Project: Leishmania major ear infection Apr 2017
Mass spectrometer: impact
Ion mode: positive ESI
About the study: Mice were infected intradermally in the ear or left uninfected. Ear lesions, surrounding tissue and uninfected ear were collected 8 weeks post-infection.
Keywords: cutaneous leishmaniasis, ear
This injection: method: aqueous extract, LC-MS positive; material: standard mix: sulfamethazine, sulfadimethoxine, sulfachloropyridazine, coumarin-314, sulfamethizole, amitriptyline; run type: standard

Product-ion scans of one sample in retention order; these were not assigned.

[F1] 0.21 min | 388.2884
LARGE (above 40% of base peak)	157.018, 173.014
MEDIUM (10-40%)	77.051, 123.014, 139.010, 141.024, 149.028, 153.009, 155.025, 158.996, 171.019, 172.022, 174.014, 175.017, 191.024, 199.065
SMALL (below 10%)	159.011, 159.038

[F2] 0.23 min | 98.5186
LARGE (above 40% of base peak)	87.012, 96.016
MEDIUM (10-40%)	84.011, 90.954
SMALL (below 10%)	78.006, 92.951, 95.984, 97.015

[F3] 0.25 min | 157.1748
LARGE (above 40% of base peak)	140.148, 157.174
MEDIUM (10-40%)	79.004, 83.093, 84.085, 97.016, 125.008, 142.990
SMALL (below 10%)	81.020, 85.970, 88.025, 95.094, 105.052, 106.995, 113.025, 123.022, 124.979, 125.970

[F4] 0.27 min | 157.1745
LARGE (above 40% of base peak)	142.989
MEDIUM (10-40%)	79.005, 85.954, 97.014, 104.002, 107.956, 110.077, 111.049, 113.008, 113.078, 115.976, 120.095, 130.013, 131.977, 133.986, 140.148, 143.993, 157.171

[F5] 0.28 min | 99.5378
LARGE (above 40% of base peak)	79.004, 80.977, 82.073, 87.012, 92.954, 97.036

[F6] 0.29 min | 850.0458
LARGE (above 40% of base peak)	808.000
MEDIUM (10-40%)	245.941, 675.978, 809.004
SMALL (below 10%)	95.017, 175.991, 185.953, 234.967, 247.936, 248.917, 317.936, 319.934, 320.921, 431.945, 451.953, 543.949, 563.962, 655.979

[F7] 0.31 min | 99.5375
LARGE (above 40% of base peak)	82.071, 91.029, 96.020, 97.036

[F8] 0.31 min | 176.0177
LARGE (above 40% of base peak)	84.967, 88.959, 97.012, 116.972, 125.010, 128.927, 152.990, 170.970
MEDIUM (10-40%)	79.005, 86.011, 91.045, 93.078, 95.017, 129.958, 135.947, 149.017, 169.957, 171.972

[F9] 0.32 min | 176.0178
LARGE (above 40% of base peak)	84.966, 95.017
MEDIUM (10-40%)	83.091, 88.958, 92.908, 97.014, 100.082, 102.971, 107.958, 122.013, 122.043, 131.010, 131.125, 135.021, 151.942, 152.958, 158.067, 170.971

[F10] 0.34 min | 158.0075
LARGE (above 40% of base peak)	142.990
MEDIUM (10-40%)	79.003, 97.014, 104.002, 125.008, 133.985, 143.988, 151.994
SMALL (below 10%)	102.975, 106.973, 106.996, 108.002, 113.005, 115.011, 116.993, 134.156, 142.953, 143.118

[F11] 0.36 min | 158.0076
LARGE (above 40% of base peak)	133.984, 142.989
MEDIUM (10-40%)	79.004, 79.027, 90.953, 96.998, 97.014, 104.002, 125.009, 143.990, 151.994
SMALL (below 10%)	81.040, 106.998, 115.011, 116.980, 125.966, 134.983, 136.956

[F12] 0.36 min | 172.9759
LARGE (above 40% of base peak)	84.967
MEDIUM (10-40%)	102.977, 120.987, 142.990
SMALL (below 10%)	85.971, 86.964, 90.953, 96.999, 119.955, 125.989, 128.956, 133.985, 136.957, 138.997, 146.967, 151.995, 152.957, 166.986
